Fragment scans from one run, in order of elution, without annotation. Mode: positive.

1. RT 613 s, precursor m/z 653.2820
{120.067, 247};
{157.107, 580};
{173.099, 296};
{180.102, 395};
{213.162, 259};
{221.143, 234};
{277.826, 296};
{330.192, 296};
{343.210, 407};
{355.278, 259};
{374.767, 358};
{382.808, 444};
{419.256, 284};
{441.541, 259};
{467.211, 247};
{497.167, 259};
{523.841, 999};
{524.289, 333};
{539.610, 247};
{591.295, 407};
{597.551, 247};
{608.381, 605};
{610.322, 419};
{610.872, 432};
{613.197, 345};
{635.281, 321};
{635.308, 407};
{636.405, 247}

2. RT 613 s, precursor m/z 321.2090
{91.073, 178};
{95.086, 155};
{116.055, 163};
{135.116, 302};
{149.130, 155};
{161.144, 999};
{179.071, 170};
{194.116, 294};
{201.090, 163};
{201.154, 163};
{201.171, 178};
{205.202, 178};
{215.166, 163};
{222.153, 155};
{227.183, 155};
{233.140, 256};
{237.134, 232};
{239.064, 163};
{250.106, 163};
{252.236, 163};
{265.021, 186};
{274.183, 178};
{280.137, 310};
{285.132, 209};
{289.159, 194};
{293.172, 163};
{294.206, 194};
{304.130, 372}

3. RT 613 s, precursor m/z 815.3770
{467.207, 999};
{467.304, 21};
{468.208, 259};
{733.278, 45};
{795.920, 28};
{815.382, 568}

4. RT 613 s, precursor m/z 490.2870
{73.067, 180};
{107.081, 114};
{135.120, 234};
{165.027, 147};
{183.062, 125};
{217.063, 125};
{217.071, 114};
{220.969, 289};
{220.979, 207};
{224.987, 174};
{231.101, 142};
{263.141, 114};
{293.188, 142};
{356.252, 305};
{366.156, 321};
{366.758, 158};
{367.143, 240};
{367.154, 999};
{367.349, 114};
{387.325, 169};
{404.266, 256};
{430.133, 147};
{449.318, 305};
{450.155, 153};
{451.229, 213};
{453.341, 512};
{454.338, 343};
{473.376, 142}

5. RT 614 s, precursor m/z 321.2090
{105.068, 415};
{109.103, 603};
{111.061, 490};
{112.019, 396};
{137.121, 735};
{137.132, 509};
{150.132, 528};
{157.089, 377};
{159.119, 433};
{172.074, 377};
{175.155, 603};
{177.060, 471};
{194.151, 415};
{195.118, 943};
{198.058, 547};
{201.032, 396};
{202.151, 358};
{210.084, 641};
{222.050, 358};
{235.154, 377};
{238.867, 377};
{250.097, 452};
{261.171, 999};
{265.059, 377};
{281.277, 490};
{303.169, 377};
{303.240, 490};
{316.215, 415}

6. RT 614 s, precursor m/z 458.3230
{85.107, 195};
{89.061, 494};
{121.066, 999};
{131.093, 78};
{133.089, 467};
{134.086, 109};
{147.061, 124};
{149.106, 102};
{161.142, 132};
{165.084, 114};
{165.092, 383};
{167.113, 78};
{175.155, 102};
{193.994, 254};
{203.187, 72};
{217.115, 65};
{221.140, 65};
{229.141, 72};
{246.087, 100};
{247.208, 311};
{272.167, 69};
{279.175, 78};
{291.217, 65};
{291.233, 244};
{315.172, 226};
{339.324, 232};
{339.339, 135};
{353.998, 63}

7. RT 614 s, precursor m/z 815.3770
{143.109, 21};
{260.098, 20};
{355.086, 28};
{467.205, 999};
{467.229, 191};
{468.209, 307};
{468.380, 22};
{539.988, 38};
{652.370, 22};
{679.495, 46};
{684.927, 23};
{719.362, 25};
{733.279, 84};
{736.952, 21};
{775.335, 22};
{780.767, 58};
{815.383, 925}

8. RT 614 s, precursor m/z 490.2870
{97.070, 321};
{117.091, 238};
{123.124, 362};
{137.064, 279};
{169.972, 248};
{187.155, 269};
{203.965, 279};
{279.193, 310};
{282.097, 238};
{323.053, 300};
{328.308, 238};
{336.125, 476};
{349.115, 269};
{366.159, 455};
{367.147, 999};
{367.159, 591};
{368.144, 393};
{368.164, 321};
{372.269, 548};
{375.293, 300};
{397.254, 362};
{404.299, 248};
{407.371, 259};
{408.204, 279};
{450.249, 362};
{455.304, 290};
{472.260, 248};
{472.353, 466}

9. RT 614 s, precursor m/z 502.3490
{85.102, 126};
{89.057, 354};
{89.063, 160};
{93.075, 80};
{118.087, 82};
{121.066, 507};
{133.082, 401};
{133.091, 985};
{165.094, 928};
{177.118, 319};
{209.124, 340};
{210.135, 96};
{247.205, 233};
{248.203, 92};
{250.081, 128};
{271.149, 121};
{271.173, 86};
{280.251, 132};
{291.235, 999};
{349.156, 94};
{359.202, 423};
{359.218, 197};
{366.214, 103};
{380.110, 87};
{380.127, 304};
{381.122, 189};
{449.258, 98};
{468.312, 245}

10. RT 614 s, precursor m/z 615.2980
{121.065, 274};
{174.138, 262};
{177.114, 309};
{308.182, 297};
{337.137, 999};
{347.220, 309};
{417.240, 428};
{419.190, 464};
{429.142, 416};
{435.106, 333};
{447.239, 381};
{447.300, 345};
{454.231, 285};
{471.283, 440};
{516.344, 392};
{535.122, 297};
{551.670, 726};
{558.350, 392};
{560.312, 309}

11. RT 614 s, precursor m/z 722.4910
{57.074, 84};
{87.049, 76};
{88.053, 72};
{89.060, 87};
{89.064, 70};
{91.076, 74};
{112.118, 162};
{133.086, 393};
{175.106, 160};
{177.113, 235};
{219.123, 102};
{247.209, 110};
{255.148, 78};
{261.156, 117};
{265.178, 153};
{291.228, 125};
{297.174, 84};
{309.196, 80};
{327.223, 170};
{335.252, 92};
{457.819, 96};
{465.232, 94};
{548.340, 163};
{684.385, 94};
{705.482, 538};
{706.470, 74};
{706.490, 78};
{722.499, 999}

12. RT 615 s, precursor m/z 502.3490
{71.093, 66};
{85.104, 128};
{89.060, 453};
{92.052, 60};
{93.041, 77};
{117.074, 80};
{121.066, 312};
{133.086, 865};
{147.081, 97};
{165.091, 538};
{166.090, 94};
{177.116, 351};
{178.117, 63};
{210.128, 100};
{221.140, 91};
{247.202, 291};
{247.215, 127};
{271.157, 110};
{291.236, 999};
{292.240, 91};
{329.254, 63};
{359.198, 245};
{359.213, 171};
{380.116, 152};
{380.269, 107};
{381.116, 167};
{485.366, 89};
{502.344, 105}

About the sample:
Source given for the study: cover crops
Preparation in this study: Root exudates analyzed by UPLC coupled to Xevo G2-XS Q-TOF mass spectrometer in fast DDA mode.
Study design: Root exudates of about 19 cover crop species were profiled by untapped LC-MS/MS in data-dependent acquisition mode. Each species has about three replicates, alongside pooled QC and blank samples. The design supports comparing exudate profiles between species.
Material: root exudate
Title: CoverCrop RootExudates LCMS/MS DDA
